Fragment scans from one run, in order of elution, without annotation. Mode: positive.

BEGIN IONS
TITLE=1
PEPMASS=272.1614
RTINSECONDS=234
98.8820 65
102.0903 89
110.1031 95
111.0017 72
116.9611 70
118.0788 98
120.9532 70
123.1190 56
131.0090 65
131.0865 88
132.9664 54
133.0582 72
145.0468 79
155.0863 84
156.0794 58
156.9783 82
160.8423 89
162.9748 100
168.0861 74
169.0966 67
174.9595 68
175.0414 82
176.1412 86
176.9611 56
184.1121 65
185.1213 93
187.1221 89
190.0550 61
196.1077 97
198.1284 91
202.1165 63
203.0957 65
224.1527 61
229.0454 79
232.0312 75
255.1908 70
END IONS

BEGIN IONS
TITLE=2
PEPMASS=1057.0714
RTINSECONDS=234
112.0688 34
114.1071 65
133.9851 43
136.0746 38
137.0739 38
139.0360 48
140.0706 60
239.1616 52
373.9766 47
434.7884 33
453.0042 38
512.9598 21
538.7877 38
580.7197 33
601.0787 41
650.1520 24
680.2636 59
711.9647 37
714.9899 32
745.1320 29
751.0660 36
759.0073 31
770.1853 27
781.4116 32
788.1417 78
814.7256 36
817.6313 28
834.0991 38
872.0176 26
895.2162 33
936.6090 23
943.9794 100
944.9894 34
945.9583 26
948.0163 24
1055.1593 34
END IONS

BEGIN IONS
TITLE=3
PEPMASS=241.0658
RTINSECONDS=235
105.0680 26
140.0446 20
166.8419 12
167.0587 100
168.0576 22
173.0457 25
183.0629 24
183.0871 15
185.0704 15
185.1153 29
214.1759 19
223.1316 20
END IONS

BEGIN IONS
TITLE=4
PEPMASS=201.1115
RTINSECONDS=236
101.0592 45
103.1347 53
116.0480 44
140.9459 29
143.0739 33
155.0714 37
158.0975 33
186.0357 100
187.1058 42
END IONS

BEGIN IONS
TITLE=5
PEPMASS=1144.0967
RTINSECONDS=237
102.9387 8
134.9961 11
143.9295 10
219.1241 14
220.0591 11
223.0929 100
223.1347 11
223.8220 3
224.0960 12
226.0041 10
241.0955 15
299.0870 12
452.2250 4
686.4396 11
738.6804 11
768.6118 11
773.4090 8
788.3038 7
799.3063 13
846.7125 12
850.8006 10
856.6046 11
856.6861 10
865.4763 10
872.2116 15
882.6531 6
898.6259 10
902.8254 8
913.3759 6
922.5604 12
931.6935 14
943.9747 32
944.9734 11
946.6624 4
964.4066 10
968.5462 4
END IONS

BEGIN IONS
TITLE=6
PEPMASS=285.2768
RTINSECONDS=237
102.0601 5
111.0534 41
151.0992 43
156.9085 44
169.0836 34
171.1006 19
173.0117 37
176.1412 49
182.0787 40
184.1110 86
185.1219 100
187.0976 44
198.1239 35
199.1337 46
212.1484 61
216.9405 70
224.8445 29
238.1684 33
239.1401 23
240.1754 100
245.1175 32
266.2069 54
267.1658 35
268.1981 34
274.7603 5
END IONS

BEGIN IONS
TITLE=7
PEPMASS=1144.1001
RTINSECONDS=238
59.0255 13
108.1011 16
122.1075 14
155.9601 12
223.0935 100
224.0956 27
359.0179 13
361.0837 15
505.1999 9
554.7374 11
596.7585 9
659.0898 11
781.1174 7
786.8744 10
799.6784 12
805.8705 12
807.1085 10
810.6578 17
813.6415 13
829.7251 9
841.8839 10
850.6561 7
870.1561 18
902.7662 7
943.9872 20
944.0637 11
944.7778 9
945.0165 9
946.0018 12
947.0184 8
948.8813 10
950.5927 13
952.4592 13
959.4687 12
987.6511 11
992.6741 9
END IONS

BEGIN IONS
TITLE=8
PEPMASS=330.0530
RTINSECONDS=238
117.0904 34
120.9949 21
121.0389 100
123.1169 28
127.0952 42
140.1437 46
147.0024 39
159.0953 34
162.0589 22
166.0691 34
171.2179 33
189.0960 29
190.9397 44
196.0395 9
221.9531 27
262.0794 28
272.8766 38
273.1528 29
295.1418 22
END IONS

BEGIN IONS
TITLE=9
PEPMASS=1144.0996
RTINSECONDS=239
128.8672 6
151.9004 5
158.0175 5
222.1487 6
223.0922 100
224.0936 12
225.0715 3
225.1073 7
227.0856 6
370.7965 5
379.9202 7
522.0064 4
533.9706 6
545.2056 5
594.7616 4
603.8001 4
629.6954 6
638.7128 4
690.7437 5
692.8116 5
694.6412 4
712.2040 5
717.9897 4
719.8362 6
744.8552 4
747.6880 6
763.2028 5
781.2005 7
792.2096 8
794.7382 6
820.7650 4
840.6828 4
850.5107 5
859.1583 4
907.4127 4
943.9992 13
END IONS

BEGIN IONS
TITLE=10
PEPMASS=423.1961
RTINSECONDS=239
94.9379 26
104.0098 22
164.9782 18
202.0996 32
206.8297 32
221.1146 14
223.0870 100
230.8837 26
257.1150 41
286.1295 32
297.8835 28
323.9653 36
403.1226 33
END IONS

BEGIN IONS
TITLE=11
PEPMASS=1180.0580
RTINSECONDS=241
229.0395 26
259.0556 78
259.1259 74
260.0572 88
279.1892 44
293.1719 32
300.0897 27
318.1983 43
408.2099 34
419.8330 35
513.7491 26
531.8984 25
531.9994 35
658.8035 47
673.7850 41
676.7642 39
747.8677 37
780.9947 24
784.5978 39
785.8359 40
793.8519 33
809.9097 31
851.5791 34
865.0903 53
872.6588 36
878.6665 27
880.0536 28
884.1384 36
894.5200 28
912.1856 44
913.3462 35
943.9790 100
944.9855 58
945.9841 27
951.7465 24
968.3918 44
END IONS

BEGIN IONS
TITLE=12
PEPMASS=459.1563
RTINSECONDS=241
124.0420 45
171.9844 30
176.8764 45
203.9800 48
211.0012 43
222.1250 55
223.0967 100
224.0991 42
246.1252 40
259.0557 42
275.0343 40
310.9017 37
344.2458 32
361.9313 30
375.7997 27
END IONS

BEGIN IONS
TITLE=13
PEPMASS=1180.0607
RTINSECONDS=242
135.0029 18
231.0984 13
252.8941 16
255.1010 15
255.1814 10
256.8215 16
258.7229 15
258.8734 22
259.0574 100
259.1299 15
260.0526 43
260.1239 20
262.0149 10
279.0895 19
395.2091 12
441.8601 20
460.7473 16
624.7603 21
644.4299 12
650.6953 15
662.6970 11
711.7419 18
733.9926 12
760.7303 12
764.6276 11
836.7630 16
856.8845 17
865.9920 10
895.9015 15
910.7373 28
943.9821 78
944.9875 22
945.9831 13
961.0103 11
1031.8011 15
1147.3549 12
END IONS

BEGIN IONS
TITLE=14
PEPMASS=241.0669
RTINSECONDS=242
95.0834 38
101.9476 36
105.0661 49
107.9542 13
120.9511 44
131.0683 49
153.0210 53
167.0838 59
168.0732 16
179.9685 55
180.1073 67
181.0783 54
181.0970 51
182.0978 52
183.0927 52
186.0917 42
186.1188 53
194.1323 46
195.0986 48
196.1097 81
197.1248 100
198.1267 51
204.0311 47
210.1232 68
210.1463 48
END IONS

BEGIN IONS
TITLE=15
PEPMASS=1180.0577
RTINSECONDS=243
108.9242 5
180.0752 11
196.0477 8
219.0741 8
259.0555 100
260.0656 15
260.1270 4
261.0652 8
262.1147 4
404.2022 7
542.7404 6
614.7559 5
674.7822 7
729.9428 5
733.4262 7
763.6645 9
769.8981 5
770.5554 7
816.3464 7
828.7559 7
836.7858 7
847.5004 9
877.5809 8
898.1427 6
898.3038 5
914.8383 5
936.3654 4
943.9876 27
944.9423 7
945.0574 8
961.2074 5
964.8888 8
988.4574 11
1058.4463 5
1063.9901 7
1092.0845 5
END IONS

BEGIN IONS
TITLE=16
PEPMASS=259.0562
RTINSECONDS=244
102.9428 30
105.0314 39
114.9528 54
119.0867 62
121.0233 15
127.8930 42
129.9992 50
132.1026 56
133.0284 100
139.9717 35
148.9757 27
149.0219 40
151.0063 25
152.0253 50
156.9958 36
167.0683 49
170.9939 39
171.1033 33
172.1097 18
175.7980 50
180.9578 45
181.0140 15
194.9735 46
198.1267 25
198.9260 31
199.0271 44
212.0897 41
212.1419 51
217.8009 25
217.9238 27
233.1025 34
234.9480 41
239.0632 41
245.1113 54
252.9352 16
252.9605 59
END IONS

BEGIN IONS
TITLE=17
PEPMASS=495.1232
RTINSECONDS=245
114.0965 11
135.1118 1
181.0488 4
209.0656 11
210.8769 10
226.8847 7
227.0106 10
236.9812 12
239.0509 8
243.1117 8
250.9575 9
259.0559 100
260.0598 13
261.0621 9
262.0858 5
264.1262 7
266.8732 9
268.1884 6
273.9724 9
278.8800 9
279.0163 11
280.1279 9
288.9206 3
321.0307 6
368.8864 12
376.1431 5
376.9387 8
397.7972 6
464.2573 8
END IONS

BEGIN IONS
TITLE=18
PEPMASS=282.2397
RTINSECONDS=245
61.9731 10
67.0137 8
82.0006 9
91.0513 8
92.0588 9
93.0756 11
95.0175 7
97.1186 7
101.0712 9
108.0762 7
116.1059 9
138.1259 100
139.1279 16
152.0593 19
152.0942 9
157.1006 9
165.0727 9
166.0742 7
167.0915 10
169.0888 7
169.9466 9
170.0997 10
189.9179 10
192.9223 9
194.9096 12
196.1091 7
198.1254 8
222.1606 7
226.9387 10
232.0313 8
234.1311 7
236.1455 7
282.2410 49
END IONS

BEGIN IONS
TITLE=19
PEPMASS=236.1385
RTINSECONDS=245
96.0208 21
107.0863 16
109.0842 10
121.0080 26
121.0283 16
123.1213 12
124.1150 22
125.0324 22
125.1126 14
125.8729 22
125.9578 23
131.0728 14
136.0473 33
137.0536 40
137.0739 16
138.0501 17
140.8609 9
142.0469 15
142.0754 19
142.1219 100
143.0173 10
143.0498 5
143.1230 22
149.0245 31
149.1215 19
151.0038 17
155.9377 16
175.0283 13
184.9720 17
206.1518 8
END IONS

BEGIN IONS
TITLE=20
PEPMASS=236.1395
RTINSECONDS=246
63.0084 17
95.0815 12
98.0229 11
107.0846 12
116.9267 13
118.9108 10
121.0211 9
121.0999 13
123.1168 15
124.1121 26
134.9568 12
136.0493 25
137.0532 12
138.0496 12
138.9586 17
138.9985 12
142.1212 100
142.1465 3
142.1684 12
143.1236 21
144.1254 13
149.0243 13
152.0500 11
152.9348 12
164.9117 8
186.0048 10
192.9665 12
198.9007 12
198.9316 12
200.9270 7
210.1001 12
212.9137 9
212.9689 15
221.0968 10
224.0067 10
END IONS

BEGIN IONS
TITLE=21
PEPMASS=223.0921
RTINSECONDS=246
101.9496 36
110.0655 33
112.0098 36
116.0566 26
123.0815 32
129.1046 32
136.0870 33
137.0949 29
161.1327 34
174.9993 32
178.1573 33
183.9393 32
184.9665 23
190.9699 38
199.0888 25
211.0035 27
221.1856 100
END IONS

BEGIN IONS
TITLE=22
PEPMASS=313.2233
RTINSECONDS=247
90.9051 30
101.0192 24
101.9476 29
114.9528 24
135.0910 28
139.8422 26
144.0967 27
145.0492 28
147.0795 28
156.9734 25
158.9270 29
163.0053 22
165.0667 24
167.0739 22
171.1014 26
172.1071 23
177.8466 33
183.0968 32
185.1189 86
198.1262 73
202.1096 22
206.9299 25
212.1426 37
213.1428 23
216.9581 27
226.1585 27
227.1610 23
240.1847 25
254.1935 32
259.7131 26
265.1104 29
268.2049 48
275.0904 25
296.1992 25
311.2000 25
313.2269 100
END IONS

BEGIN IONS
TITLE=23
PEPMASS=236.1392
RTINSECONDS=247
66.8932 37
80.1029 48
95.0854 48
104.9559 33
114.9507 45
124.1038 80
132.9550 49
136.0502 65
138.0521 27
142.0588 60
142.1217 100
149.0170 39
156.9759 49
198.9176 46
199.0973 46
219.0682 45
220.1389 54
END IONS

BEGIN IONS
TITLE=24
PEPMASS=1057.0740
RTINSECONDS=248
52.0454 36
107.9624 30
120.1512 33
136.0749 36
226.9566 18
252.0085 19
260.0628 36
282.8193 34
340.2579 20
469.1506 26
511.9010 25
596.2040 17
606.7872 23
622.5185 25
627.7538 19
631.2145 28
652.6210 24
692.7172 23
694.9506 18
746.0452 32
765.6350 18
787.4380 25
799.7005 22
807.6284 21
807.6849 23
811.7118 25
815.2827 30
832.8867 21
840.5557 47
855.5565 26
863.2645 33
876.6143 18
906.6392 35
936.5970 20
943.9943 100
949.2242 21
END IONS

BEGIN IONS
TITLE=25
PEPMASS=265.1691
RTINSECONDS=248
96.1032 15
97.9560 17
108.9948 18
121.0627 13
129.0707 13
134.9337 14
144.0131 11
155.8433 18
156.9958 14
158.0200 12
161.0292 16
162.0664 15
185.8121 16
194.9457 12
198.9316 15
205.2098 16
208.0977 15
208.9217 20
218.0854 12
221.1136 14
221.1856 16
222.1109 15
223.0931 13
231.0923 12
232.1039 14
232.1526 19
233.1051 100
234.1181 30
235.1267 29
236.1338 12
246.1094 15
247.0284 12
247.1226 86
249.1351 18
263.1572 27
265.1693 24
END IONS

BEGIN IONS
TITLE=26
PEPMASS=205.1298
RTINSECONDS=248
128.0461 100
134.8482 63
135.1419 40
141.0688 58
154.0668 49
171.0303 60
172.0340 39
176.0066 68
196.0115 35
198.0448 84
200.0280 67
201.0229 75
202.0203 32
203.0323 98
END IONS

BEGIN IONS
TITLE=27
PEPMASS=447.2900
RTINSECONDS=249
80.0762 13
94.9224 2
173.1636 16
194.8651 10
197.8718 13
213.1433 40
227.0766 15
247.1410 2
259.0815 10
260.0853 10
270.8712 17
275.8303 12
289.0863 17
313.2046 16
314.1741 12
314.2164 13
323.2098 11
339.0363 10
373.8343 5
412.9810 11
413.7985 10
444.9657 12
445.3185 5
447.2902 100
END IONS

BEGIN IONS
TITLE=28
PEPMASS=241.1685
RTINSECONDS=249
84.0408 26
101.9476 37
117.0580 41
120.9729 32
131.0705 28
132.0842 28
133.0973 26
138.9867 27
144.0800 27
156.1540 33
160.0280 25
161.9574 28
165.9818 23
166.0742 42
167.0786 27
169.0740 36
171.0902 38
171.1084 25
172.8704 29
177.0670 28
178.0616 29
181.0643 33
182.0814 25
183.0885 33
189.0438 25
190.8956 28
192.0799 38
193.0881 34
194.0892 72
195.0973 96
196.1011 100
197.1050 63
202.0288 20
209.1233 33
224.1259 31
241.1681 27
END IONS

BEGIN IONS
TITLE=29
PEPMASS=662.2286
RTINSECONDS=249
148.0660 9
220.9340 10
221.8699 7
237.1099 9
246.8376 7
257.1628 9
258.9758 6
259.0826 49
260.0532 6
260.0853 8
260.3036 7
261.7088 7
277.0813 8
309.9688 8
311.3264 6
314.0435 6
319.0829 10
321.0521 8
329.0269 7
355.8116 8
379.8735 11
383.1383 8
385.3631 7
404.1342 6
426.1343 100
426.2849 12
427.1406 30
428.1284 50
429.1415 6
430.1277 8
441.0152 7
458.0638 8
495.2683 7
551.3528 15
571.0950 9
618.3093 8
END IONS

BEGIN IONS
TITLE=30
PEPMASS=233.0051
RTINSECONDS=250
75.9729 7
85.0749 6
114.0455 7
127.0501 6
128.0486 6
130.0652 6
139.0430 7
140.0471 6
146.0554 6
148.0200 5
153.0569 9
154.0640 49
158.9421 7
164.0466 5
166.0643 21
167.0716 8
171.0239 47
175.0045 5
179.0711 11
185.0125 5
192.0740 11
193.0835 16
194.0947 13
195.0930 5
196.0218 8
197.0259 17
198.0370 100
199.0383 17
200.0263 23
201.0323 42
202.0365 10
203.0287 8
222.2110 6
223.0514 7
233.0058 32
END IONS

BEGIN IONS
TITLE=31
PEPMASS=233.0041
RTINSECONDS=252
101.9496 44
116.0459 28
123.9509 18
127.0547 20
145.0756 23
146.0891 27
147.0988 19
150.0611 21
152.0132 23
153.1367 27
154.0629 30
155.0640 31
159.0776 31
165.0671 29
166.0608 37
168.0783 29
169.0681 20
179.0670 10
189.1511 35
190.0632 27
191.0744 32
192.0740 31
193.0856 35
193.2348 8
194.0914 100
194.1433 20
198.0393 34
200.9016 14
201.0357 27
202.0373 5
202.0656 23
215.0858 12
215.1150 29
233.0076 29
END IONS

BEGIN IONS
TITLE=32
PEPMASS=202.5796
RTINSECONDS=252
75.0011 13
79.9391 13
94.0266 13
97.9500 14
98.0821 16
98.0989 32
101.9476 14
115.0894 17
117.1312 20
132.9618 19
136.0504 14
141.0405 21
141.0688 14
141.1374 30
143.1116 14
147.0288 15
150.9500 14
154.0646 100
155.0615 14
158.0325 13
166.0618 32
167.0739 13
171.0017 15
171.0249 45
179.0670 20
188.0341 20
193.0854 19
196.0115 14
197.0235 26
197.9390 17
198.0367 87
199.0370 24
200.0248 27
200.1096 14
201.0309 24
END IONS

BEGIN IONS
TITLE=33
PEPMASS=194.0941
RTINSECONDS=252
114.0922 35
116.0502 31
123.9708 41
139.0571 38
139.9128 29
140.0494 43
143.9606 25
154.0692 35
156.0371 44
162.1221 42
165.0720 36
166.0588 44
167.0709 80
168.0474 39
169.0810 33
176.0594 35
178.0616 19
179.0737 40
190.0687 39
191.0721 40
192.0804 100
194.0917 60
END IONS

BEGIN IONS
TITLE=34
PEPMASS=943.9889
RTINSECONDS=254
101.9697 13
135.0008 28
260.0885 30
266.1486 33
276.1512 28
324.9836 36
326.9816 24
337.2393 38
358.8857 32
395.8148 40
399.9478 33
516.0299 28
539.8417 32
557.0601 24
571.0475 26
609.8358 20
625.1534 31
635.1061 12
658.7370 28
664.7225 41
666.2885 24
668.5099 30
675.7548 24
706.6110 26
748.5754 23
749.0220 22
770.9646 18
782.0296 14
782.1075 32
801.7620 29
868.1488 19
934.6367 27
940.4265 24
944.0021 100
END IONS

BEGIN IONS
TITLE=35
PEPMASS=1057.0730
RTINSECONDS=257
107.9688 51
136.0694 51
137.0809 40
140.0895 45
203.0571 29
208.0423 29
250.0785 26
256.0183 25
355.3012 15
377.0237 43
397.2535 37
538.9356 20
598.2617 30
621.8830 27
676.5208 37
683.8141 23
692.0625 32
716.6835 31
719.6652 37
739.3300 45
743.9210 19
745.1050 39
776.8062 18
782.8313 24
804.6727 31
860.4890 19
907.3646 19
934.6123 28
943.9863 100
944.9759 35
945.0332 30
946.0442 20
948.5375 18
976.8959 19
986.1686 20
994.1730 14
END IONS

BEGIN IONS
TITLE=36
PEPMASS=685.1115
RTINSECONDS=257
64.9154 11
107.9644 6
117.0423 42
118.0442 12
136.0039 7
146.0962 7
172.0443 8
186.0620 52
186.1268 7
187.0267 9
187.0592 7
192.0136 8
201.2542 8
234.0178 19
235.0251 7
254.2980 7
256.0117 7
259.9991 100
261.0004 7
267.9992 8
270.1573 7
278.0044 10
280.0047 7
321.7941 7
332.0690 7
352.8253 7
354.0483 99
355.0529 25
356.0465 10
356.0892 11
370.8881 8
372.1234 7
425.8450 8
481.9806 6
516.9478 6
540.4981 8
END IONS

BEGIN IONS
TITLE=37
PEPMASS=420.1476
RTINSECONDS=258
62.9910 38
100.0771 40
110.1072 37
118.9758 38
124.0993 39
125.0457 42
143.1115 45
149.0169 43
162.0333 40
171.1500 89
174.1261 43
186.0834 40
194.0988 41
213.0384 44
214.0436 68
215.0419 47
215.1061 49
221.0108 42
225.0623 81
231.1527 46
231.9987 44
232.9962 38
234.9386 47
246.0050 100
246.0812 47
247.0251 38
248.0115 80
249.0093 45
257.0669 44
272.0219 41
273.0325 58
277.1076 35
359.2475 36
363.8458 37
402.1158 43
403.1782 34
END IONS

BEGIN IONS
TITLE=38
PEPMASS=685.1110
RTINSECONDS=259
121.0189 25
132.9917 22
185.0126 28
186.0598 20
188.9125 25
193.0163 24
195.1014 20
218.1501 27
236.0201 5
259.9974 48
261.9923 21
263.9386 19
271.1170 24
274.9122 24
277.9998 25
293.8607 28
300.1965 17
345.7912 17
348.0118 14
354.0519 100
355.0537 19
355.8718 22
356.0595 14
357.0480 9
371.9088 13
376.0003 19
404.9029 16
411.9624 23
476.2216 19
484.9220 9
500.1258 11
501.3150 13
548.8600 19
574.8065 27
599.2211 19
END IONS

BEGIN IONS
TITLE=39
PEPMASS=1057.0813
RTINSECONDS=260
107.9584 38
136.0721 51
190.9178 29
195.0404 36
237.1009 24
288.1432 38
291.1649 33
320.2611 36
422.9590 44
458.0515 34
465.3004 24
616.8260 53
636.9941 30
653.3743 35
655.9563 31
672.7629 45
676.7336 28
679.0294 27
682.8989 40
692.2726 31
699.9397 26
708.0515 26
719.9703 23
743.8566 22
773.2770 31
820.7975 45
825.3680 67
828.9058 26
838.6532 31
852.0619 39
891.0474 27
920.0300 22
922.0476 31
943.9963 100
944.9910 34
1023.5899 30
END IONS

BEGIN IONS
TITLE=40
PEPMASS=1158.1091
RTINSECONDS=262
136.1294 6
205.1272 9
229.1147 7
233.1180 6
237.1094 100
237.8707 5
238.1049 22
239.1094 6
254.1681 7
259.0560 10
315.1522 4
318.1060 5
442.2493 4
634.6899 6
696.9408 8
743.8174 8
760.6534 8
776.0630 6
797.5743 6
805.2770 8
821.0386 8
835.5140 5
851.5442 6
855.7079 4
863.9139 6
883.8010 6
911.2179 4
943.9811 10
944.0740 6
945.0162 6
967.5928 6
972.5771 5
977.5555 6
983.5639 4
987.5630 5
1045.8119 5
END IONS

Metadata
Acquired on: maXis
Dose: 10 µM
Run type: standard
Extract: methanol
Project: NIH Pharmacologically Active Library
